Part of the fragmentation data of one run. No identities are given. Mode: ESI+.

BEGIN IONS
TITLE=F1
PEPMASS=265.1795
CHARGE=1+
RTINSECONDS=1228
248.1264 100
178.0384 29
230.0946 27
159.9787 16
177.0676 12
150.0596 11
161.9352 5
202.1424 4
224.0941 4
212.1217 4
179.9260 3
159.1839 3
149.0413 3
END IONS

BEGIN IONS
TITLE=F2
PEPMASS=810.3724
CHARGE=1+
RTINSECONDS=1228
792.9834 100
706.9080 35
516.9135 35
775.1111 26
602.9782 19
689.0187 16
448.9151 15
534.8882 12
345.1782 11
430.7315 11
620.9221 8
760.0542 7
756.8628 6
431.3628 6
792.3125 5
277.0992 5
584.3995 4
793.6046 4
END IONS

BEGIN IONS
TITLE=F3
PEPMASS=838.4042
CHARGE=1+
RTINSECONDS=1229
603.1624 100
621.1714 98
517.0357 57
535.1567 49
431.2341 47
784.6476 43
345.0178 36
449.2293 35
777.5494 35
362.9460 34
793.1580 33
820.1553 31
706.8257 22
408.1878 19
259.2533 17
659.2621 15
671.1535 12
448.5350 11
END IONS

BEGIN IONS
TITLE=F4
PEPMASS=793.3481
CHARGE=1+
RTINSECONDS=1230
706.8947 100
431.0644 78
448.8984 77
757.2130 59
747.0560 40
689.0842 36
507.2553 34
713.5316 32
584.1131 32
734.6676 31
775.0501 30
275.1467 28
602.9712 27
669.2445 26
412.3625 25
516.9254 17
441.1150 16
620.0491 15
END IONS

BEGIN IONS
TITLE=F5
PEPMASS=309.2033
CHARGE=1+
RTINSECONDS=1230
291.1483 100
292.0833 12
END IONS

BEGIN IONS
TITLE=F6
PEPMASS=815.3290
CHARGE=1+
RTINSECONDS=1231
626.1748 100
712.1813 75
644.2615 58
558.2756 46
730.1697 46
540.2729 39
454.2784 36
471.1501 27
643.2234 26
368.2522 24
367.0855 23
453.2036 23
625.3494 21
539.2801 18
711.2150 14
548.7869 11
557.4550 11
385.0444 11
END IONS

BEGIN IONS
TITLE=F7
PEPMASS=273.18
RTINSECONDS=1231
255.1346 100
167.1071 38
227.8265 37
132.9317 35
237.0948 32
227.0918 29
212.9065 16
211.0327 14
244.9347 13
181.1172 11
173.1550 11
145.0827 11
199.0125 10
159.0505 10
229.1047 7
231.0663 7
105.0420 7
241.0258 6
END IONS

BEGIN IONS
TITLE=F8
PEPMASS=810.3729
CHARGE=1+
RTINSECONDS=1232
793.7321 100
775.9625 61
603.8673 36
794.3444 31
689.2914 28
363.0220 24
516.8815 17
708.0757 16
431.7431 16
449.9509 15
498.6792 13
346.2548 10
643.1434 10
518.2177 9
751.5308 8
795.2832 8
535.9120 7
547.1150 7
END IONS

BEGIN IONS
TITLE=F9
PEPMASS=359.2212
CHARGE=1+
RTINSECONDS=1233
341.2083 100
231.0587 28
323.2161 27
313.2365 24
287.0596 18
340.1814 17
245.1299 17
129.0796 17
227.0850 15
233.1608 14
261.0826 14
283.2427 13
260.1086 11
277.3148 9
251.0395 9
213.0907 9
194.8521 8
305.2296 8
END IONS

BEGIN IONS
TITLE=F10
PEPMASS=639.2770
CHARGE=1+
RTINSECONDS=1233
621.0401 100
593.1182 17
540.3151 12
311.1848 11
336.8466 10
560.0977 10
544.8817 10
334.2833 9
499.2257 8
595.4502 7
579.2888 6
519.4960 6
574.1218 5
602.4475 5
603.2097 4
290.1924 3
END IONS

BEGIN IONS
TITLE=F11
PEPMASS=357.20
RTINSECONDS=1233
259.0572 100
339.1103 60
219.0523 36
312.2475 19
311.1069 16
293.2090 9
321.0261 8
287.1374 8
108.8508 7
297.1252 7
285.2697 7
211.0709 6
245.1453 6
237.0729 6
301.3617 5
329.1823 5
315.0479 5
330.2727 5
END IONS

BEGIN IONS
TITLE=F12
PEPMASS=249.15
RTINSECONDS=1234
231.1309 100
213.1448 35
215.0714 27
149.1779 23
187.0771 21
147.1922 20
134.9762 17
203.0566 17
189.2010 16
80.9399 15
145.0135 14
133.1126 14
121.0182 12
207.1383 11
193.0745 11
154.9207 11
131.0562 10
185.1150 9
END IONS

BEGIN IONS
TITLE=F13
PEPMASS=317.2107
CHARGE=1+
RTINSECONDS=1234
300.1100 100
282.1240 42
264.1375 26
186.0963 9
258.0714 9
184.1410 8
202.0740 8
211.9175 7
290.2669 7
216.1907 7
135.1063 7
130.0842 5
220.1840 5
244.1878 5
200.1379 5
206.1133 5
272.2148 5
164.1689 5
END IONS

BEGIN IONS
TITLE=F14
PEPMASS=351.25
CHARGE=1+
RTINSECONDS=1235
333.1618 100
259.2878 52
315.0858 29
241.1313 28
231.0923 14
297.1115 14
161.1505 11
251.2541 10
149.1099 9
185.2101 9
316.9679 8
301.2396 8
175.1337 7
277.3035 7
341.4123 6
159.1680 6
162.9621 6
308.9941 6
END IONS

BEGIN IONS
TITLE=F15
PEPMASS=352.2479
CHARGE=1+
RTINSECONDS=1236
334.1687 100
317.1662 52
299.1631 51
205.0443 42
316.2124 22
335.1433 16
298.2308 14
169.1306 14
281.2747 14
260.0361 14
259.2727 13
242.3011 12
170.9782 11
236.8193 9
241.2426 8
146.9690 8
197.2031 7
302.2094 6
END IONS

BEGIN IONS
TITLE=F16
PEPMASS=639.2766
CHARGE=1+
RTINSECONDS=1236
622.3983 100
621.7867 81
601.5556 45
558.6675 42
566.4202 37
300.0615 24
596.3232 19
412.2872 19
425.4243 18
366.8658 18
497.3048 17
622.9818 17
239.0336 14
471.2562 14
422.8337 13
399.1975 11
339.2877 9
329.1407 9
END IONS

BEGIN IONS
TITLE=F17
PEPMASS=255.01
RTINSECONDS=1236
237.0930 100
213.1107 37
211.0855 24
227.1922 23
199.0905 19
219.0947 19
130.0575 17
236.2353 15
180.9909 15
209.1735 12
212.0199 11
135.0863 9
234.1583 9
214.0670 8
172.2170 8
205.0398 8
155.1122 8
163.1331 8
END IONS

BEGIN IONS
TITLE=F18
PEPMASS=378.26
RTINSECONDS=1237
333.0281 100
243.1501 39
361.1385 26
315.1402 20
229.0760 13
205.1485 11
343.1389 9
360.2714 9
281.0676 9
289.1451 8
279.1585 7
216.7491 5
266.9315 4
144.9335 4
251.3127 4
168.9664 4
297.2037 4
187.2269 3
END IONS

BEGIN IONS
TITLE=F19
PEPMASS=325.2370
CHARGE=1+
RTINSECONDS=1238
154.9948 100
251.1560 35
269.1033 26
307.1130 24
223.1013 19
197.0672 10
233.1222 6
268.0752 5
215.1399 4
END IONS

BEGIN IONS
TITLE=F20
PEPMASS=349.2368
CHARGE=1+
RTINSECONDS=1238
331.0985 100
299.1520 25
313.1853 25
275.2421 22
317.0756 20
281.0800 11
257.2149 9
263.2990 7
170.9762 6
187.1793 6
239.0122 4
229.2505 4
161.0880 4
279.1026 4
285.1839 3
183.1151 3
213.1106 3
303.0649 3
END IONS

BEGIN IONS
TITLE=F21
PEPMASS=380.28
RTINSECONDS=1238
317.1382 100
362.1985 97
281.1390 76
343.9766 63
299.1106 61
311.8787 53
342.3850 52
335.1123 49
362.9987 45
182.9674 45
217.1980 40
292.7997 27
308.2383 26
347.9269 25
282.1176 25
361.3758 23
355.2372 21
211.2378 20
END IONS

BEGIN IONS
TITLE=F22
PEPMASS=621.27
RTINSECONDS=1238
316.9402 100
603.2626 96
305.2180 94
280.9366 82
529.0441 62
475.2480 61
584.4059 61
213.2177 48
557.3846 47
522.8622 43
602.6155 41
410.3290 38
393.0319 36
585.0840 32
207.0532 32
391.4704 29
519.0004 28
293.1390 28
END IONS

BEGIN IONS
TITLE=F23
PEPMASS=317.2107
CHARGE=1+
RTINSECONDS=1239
299.1213 100
281.1120 29
263.1568 14
253.1389 9
271.2048 7
229.0821 7
215.0619 6
239.1892 5
205.0734 5
203.1757 5
189.1719 4
187.0923 4
211.0117 4
242.9756 4
225.1695 4
119.0000 4
197.0554 3
185.1240 3
END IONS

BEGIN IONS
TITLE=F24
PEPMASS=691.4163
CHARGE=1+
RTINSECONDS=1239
357.2502 100
673.5587 41
672.9705 40
658.9559 23
524.3336 20
541.9130 19
463.4298 17
471.9918 15
653.6055 14
433.1623 14
315.8539 14
257.9839 12
610.8843 11
657.1196 10
515.2418 9
495.5158 9
609.2026 9
283.0034 8
END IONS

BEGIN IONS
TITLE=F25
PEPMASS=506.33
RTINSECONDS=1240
471.2372 100
497.5428 28
488.3874 20
326.9671 16
379.2387 16
309.3297 15
339.2285 12
217.0985 10
489.0256 9
191.0729 8
405.9659 8
291.2708 8
198.9738 7
311.2795 6
424.8354 6
380.0334 5
461.2846 5
420.2379 5
END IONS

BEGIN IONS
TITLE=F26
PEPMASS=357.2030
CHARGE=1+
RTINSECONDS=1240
259.1169 100
275.1082 95
245.1491 63
316.9663 44
339.1924 34
276.0665 29
340.1972 28
246.1487 22
325.1320 21
340.9520 20
307.1633 18
299.1805 13
309.1633 11
349.9374 11
189.1389 11
302.0894 10
155.1648 9
349.0895 9
END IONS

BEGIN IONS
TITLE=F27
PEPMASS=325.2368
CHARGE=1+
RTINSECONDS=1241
155.0603 100
156.0134 98
252.1121 52
224.1645 25
308.1738 19
270.1289 17
251.1258 12
234.2163 11
223.1915 10
198.1160 8
196.9575 7
269.1731 5
142.0171 3
END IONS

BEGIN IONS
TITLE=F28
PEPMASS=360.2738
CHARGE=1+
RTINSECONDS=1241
343.0617 100
318.9999 90
342.1992 88
255.2805 66
325.2183 43
297.1625 40
200.2186 39
315.0887 25
264.2682 23
271.0361 21
300.2695 20
327.3035 19
333.3206 17
238.9507 17
253.2735 15
351.3915 15
279.8849 14
145.1149 13
END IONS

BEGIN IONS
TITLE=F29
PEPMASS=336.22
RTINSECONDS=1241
318.1253 100
300.1462 98
282.1103 26
319.2098 11
264.2886 10
218.0179 7
294.8714 7
291.1919 7
250.2747 6
258.2154 6
288.3219 6
183.1554 5
237.9172 5
327.1745 5
221.9502 5
234.2909 5
244.1775 4
260.2826 4
END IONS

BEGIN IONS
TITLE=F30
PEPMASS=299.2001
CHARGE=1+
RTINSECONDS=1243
281.1309 100
263.1222 49
239.1348 24
253.1883 24
185.0943 16
197.0499 15
171.0083 14
199.0547 14
229.0969 13
237.1695 11
225.1682 10
221.1088 9
257.1233 9
128.9379 8
211.0840 7
213.0643 7
157.0827 6
183.0595 5
END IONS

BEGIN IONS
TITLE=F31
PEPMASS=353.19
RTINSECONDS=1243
335.0250 100
299.0999 58
317.1587 38
281.1248 11
261.3148 9
321.1659 7
307.1237 7
237.0858 7
334.1490 6
131.0383 6
272.1912 5
260.1162 5
317.9008 5
263.0301 4
254.1822 4
325.9073 4
342.3167 4
282.0985 4
END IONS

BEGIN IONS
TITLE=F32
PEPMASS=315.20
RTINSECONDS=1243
297.1862 100
255.1632 29
279.2626 29
269.0809 19
185.1877 19
241.0605 16
201.1398 12
315.2043 12
261.2804 11
199.0882 11
170.9712 10
282.7750 9
233.0993 8
259.2478 8
245.1922 8
257.2480 8
298.1219 8
237.1463 8
END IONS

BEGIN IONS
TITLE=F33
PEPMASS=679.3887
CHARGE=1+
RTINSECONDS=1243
650.9453 100
661.6927 86
660.9174 70
392.4139 40
471.8364 40
605.2123 39
632.7510 39
513.3203 37
329.1404 37
391.2400 34
644.8068 32
563.5783 31
643.9958 30
244.2840 28
616.3375 20
545.3789 20
577.2843 19
629.3784 17
END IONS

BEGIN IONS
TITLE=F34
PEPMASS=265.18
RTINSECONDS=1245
247.0765 100
229.1727 13
122.9633 13
163.0516 8
177.0591 7
219.2187 6
148.9731 6
137.0681 5
201.0922 4
209.1014 4
180.9909 4
135.0345 4
211.2144 4
187.1193 4
195.1219 3
237.1321 3
107.1039 3
END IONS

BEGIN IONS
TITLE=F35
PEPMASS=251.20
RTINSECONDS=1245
233.1519 100
215.0861 56
108.9567 23
123.0789 16
195.1451 16
191.1215 16
163.0372 15
94.9588 14
133.0526 10
136.9570 9
181.0401 9
134.9647 8
209.1017 8
144.9860 7
169.0908 7
177.0574 7
218.9987 7
153.0823 7
END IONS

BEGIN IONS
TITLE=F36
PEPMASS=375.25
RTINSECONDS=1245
283.0953 100
265.1974 48
357.2394 43
199.0967 13
241.2023 12
255.1935 9
223.1458 7
209.0757 7
301.1431 7
329.1501 6
212.9852 6
339.2766 6
185.1221 6
195.0269 6
180.9460 4
187.1972 4
129.0265 4
183.0318 4
END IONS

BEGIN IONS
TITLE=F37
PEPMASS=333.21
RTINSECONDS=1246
315.1366 100
148.9474 48
297.1761 20
255.1493 16
301.3226 12
261.0394 10
269.2613 10
273.3337 10
234.9773 8
279.2544 8
296.1762 7
314.2838 6
290.0648 5
231.0849 5
205.1403 5
287.2340 4
253.2505 4
201.1496 4
END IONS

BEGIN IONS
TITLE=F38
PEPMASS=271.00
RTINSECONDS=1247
225.9358 100
253.2090 16
106.9502 16
108.0511 6
252.2896 4
225.2062 4
187.9738 3
END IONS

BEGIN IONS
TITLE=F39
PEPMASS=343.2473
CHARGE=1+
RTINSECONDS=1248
325.1932 100
229.1788 12
307.1075 11
233.2271 8
251.2006 8
255.2880 5
227.1207 5
265.1937 5
213.0827 5
211.1435 4
279.2968 4
215.1998 3
156.9563 3
END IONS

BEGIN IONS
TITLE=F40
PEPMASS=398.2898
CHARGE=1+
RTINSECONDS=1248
331.1348 100
313.2531 21
299.2639 12
281.2472 12
352.9980 11
335.0983 9
380.3459 5
218.9355 5
381.3349 4
378.0474 4
345.2089 4
327.2518 4
149.0879 3
254.9419 3
END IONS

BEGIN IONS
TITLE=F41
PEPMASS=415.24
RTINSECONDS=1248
345.1051 100
396.9452 55
379.1387 39
118.9054 31
317.1760 27
357.3041 27
355.0451 20
341.1727 19
385.3071 15
227.2726 15
278.9764 15
281.0415 13
276.8792 11
368.9144 10
383.1182 9
349.2603 8
295.0617 8
283.2917 8
END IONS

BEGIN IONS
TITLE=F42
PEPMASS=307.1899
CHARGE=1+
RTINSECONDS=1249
289.1465 100
271.0817 20
233.0497 17
253.1509 8
159.0170 4
290.0715 4
215.1448 4
243.2084 4
END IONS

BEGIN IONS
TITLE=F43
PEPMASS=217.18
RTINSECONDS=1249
198.9922 100
111.0466 22
175.0210 17
171.0411 15
185.0725 13
189.1223 10
157.0844 8
195.9955 7
181.0670 6
175.9541 4
173.2262 4
159.0756 4
133.0142 4
145.1053 3
END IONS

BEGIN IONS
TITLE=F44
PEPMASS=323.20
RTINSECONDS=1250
305.0659 100
287.0657 38
251.0611 15
231.0323 4
307.1726 3
END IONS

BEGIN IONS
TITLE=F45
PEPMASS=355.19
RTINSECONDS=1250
337.1318 100
336.2311 23
319.1266 22
299.2078 21
295.2253 16
297.2118 15
310.0398 13
242.1101 13
338.0739 13
346.3084 11
300.3227 10
301.1362 10
330.9401 9
266.9870 9
317.3414 8
318.2245 8
309.0550 8
312.3623 7
END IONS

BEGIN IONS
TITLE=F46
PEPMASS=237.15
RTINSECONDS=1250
219.0631 100
205.0983 46
144.9617 42
201.1567 40
177.1196 32
159.0381 24
183.1385 21
195.0516 17
187.1829 16
209.2130 15
133.0743 12
146.9818 8
116.9550 7
137.0868 6
181.0440 6
169.1642 6
163.0679 6
131.1274 5
END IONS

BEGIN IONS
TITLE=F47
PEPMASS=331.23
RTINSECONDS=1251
299.1620 100
313.1661 89
281.1755 35
295.1772 25
253.1678 12
263.2188 11
239.1642 10
219.1514 9
187.0113 8
189.1130 7
199.0626 7
169.1928 7
183.0655 7
225.1719 7
285.2279 6
277.1835 6
257.1578 6
217.1095 6
END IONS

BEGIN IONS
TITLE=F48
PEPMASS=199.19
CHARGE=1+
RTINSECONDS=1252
111.0153 100
199.1917 96
181.0147 39
157.8984 21
170.9453 21
157.0034 14
68.9732 11
143.1009 11
97.0677 8
82.9281 7
129.1058 5
97.9809 5
108.0894 5
83.9974 5
178.1837 4
81.9868 4
81.0618 4
152.9092 3
END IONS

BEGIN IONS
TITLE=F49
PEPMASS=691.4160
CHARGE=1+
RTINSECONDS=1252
674.5318 100
589.0439 78
357.2825 68
346.2168 68
633.6060 65
357.9827 60
593.2231 57
642.0070 49
495.3164 35
531.5299 34
488.4831 31
631.2533 30
410.2791 30
524.7061 24
655.2485 20
392.2495 18
239.9511 17
621.1218 16
END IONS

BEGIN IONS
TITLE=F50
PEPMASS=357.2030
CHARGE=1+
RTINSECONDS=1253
259.0841 100
275.1051 32
339.1817 27
245.1073 16
287.2067 11
315.3363 6
321.1201 6
338.1032 5
315.9504 5
312.2733 4
276.2005 4
249.1456 3
219.0445 3
END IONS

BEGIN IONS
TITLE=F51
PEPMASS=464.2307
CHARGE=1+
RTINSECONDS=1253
428.2344 100
445.4533 89
419.2441 88
446.0492 82
382.3616 80
366.2292 67
427.3821 62
387.0970 60
323.3600 58
281.2228 55
313.1973 54
384.0872 52
441.2527 47
439.7483 45
444.0395 44
423.0211 43
346.3495 41
396.3037 41
END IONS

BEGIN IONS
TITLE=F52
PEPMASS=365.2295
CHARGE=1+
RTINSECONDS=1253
347.0911 100
291.2129 24
333.2497 19
249.0618 12
329.2018 10
281.3130 9
319.0914 8
346.3874 8
309.3278 7
227.1888 7
273.3037 7
315.0737 7
201.1753 6
323.3827 6
277.2007 6
271.1467 6
356.7260 6
250.9442 5
END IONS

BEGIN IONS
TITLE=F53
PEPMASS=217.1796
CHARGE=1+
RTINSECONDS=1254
200.0634 100
176.9121 32
111.9767 26
197.1019 14
111.1126 11
208.9409 9
176.1264 6
180.0626 5
136.0538 5
189.9965 5
145.9765 5
158.1402 4
183.1001 4
132.1658 4
148.0347 3
END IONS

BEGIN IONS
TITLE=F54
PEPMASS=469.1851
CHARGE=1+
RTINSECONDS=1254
371.2496 100
451.0937 56
433.1652 23
459.6992 20
423.3291 20
431.1119 14
307.0475 12
395.0989 10
353.1635 9
420.1669 8
380.9730 8
403.9508 8
413.1624 7
360.7227 7
450.2809 7
389.2025 6
138.0770 5
422.8112 5
END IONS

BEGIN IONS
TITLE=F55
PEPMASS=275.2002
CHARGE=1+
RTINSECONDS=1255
257.1785 100
239.1511 75
173.1072 36
215.0833 26
229.1608 24
183.0464 17
175.0616 14
169.0830 13
147.1296 13
197.0921 12
201.0138 10
161.0674 10
159.1693 8
171.0678 8
219.1097 8
233.1831 7
181.1007 7
130.9908 6
END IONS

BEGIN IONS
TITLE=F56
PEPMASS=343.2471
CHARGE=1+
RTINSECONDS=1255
326.1996 100
308.1918 9
325.2998 7
303.0220 7
327.1913 6
302.1953 5
262.1653 5
248.0345 4
230.2506 4
290.2782 4
198.0133 3
311.9806 3
END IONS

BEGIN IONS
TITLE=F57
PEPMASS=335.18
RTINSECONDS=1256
299.1458 100
317.1419 54
281.1752 19
263.1194 13
288.9307 8
219.0025 6
205.0835 5
257.2137 5
197.2033 4
243.0463 3
211.0003 3
238.9690 3
END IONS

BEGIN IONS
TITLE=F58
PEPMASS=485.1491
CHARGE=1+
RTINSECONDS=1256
387.0608 100
467.0842 38
415.1386 11
318.2986 9
359.0942 9
357.1109 8
427.1740 6
369.2347 5
449.1604 5
355.1405 4
388.2801 4
286.2723 3
END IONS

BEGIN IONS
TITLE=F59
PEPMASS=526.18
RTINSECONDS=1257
508.2476 100
426.1700 43
490.2173 34
414.2075 34
466.5075 34
299.2323 30
456.2477 28
507.2877 25
420.7572 23
358.2281 23
489.5031 23
372.1577 19
462.8352 15
259.0938 14
382.7039 14
472.2016 13
473.3057 13
483.3739 12
END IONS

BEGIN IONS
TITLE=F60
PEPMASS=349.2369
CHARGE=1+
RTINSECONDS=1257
333.1608 100
315.2062 63
301.2526 19
299.0692 16
283.1404 16
276.2162 13
317.2359 13
259.1581 12
147.0953 12
319.1208 11
247.1585 7
265.0078 7
144.9551 6
276.9849 6
289.2709 6
316.1138 6
275.2631 5
305.3108 5
END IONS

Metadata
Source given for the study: sea water
Acquired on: TSQ Vantage (Thermo Scientific)
Material: surface seawater
Setting: coastal bay, surface water
Method: reverse phase LC, TSQ Vantage SRM, ESI
Dataset: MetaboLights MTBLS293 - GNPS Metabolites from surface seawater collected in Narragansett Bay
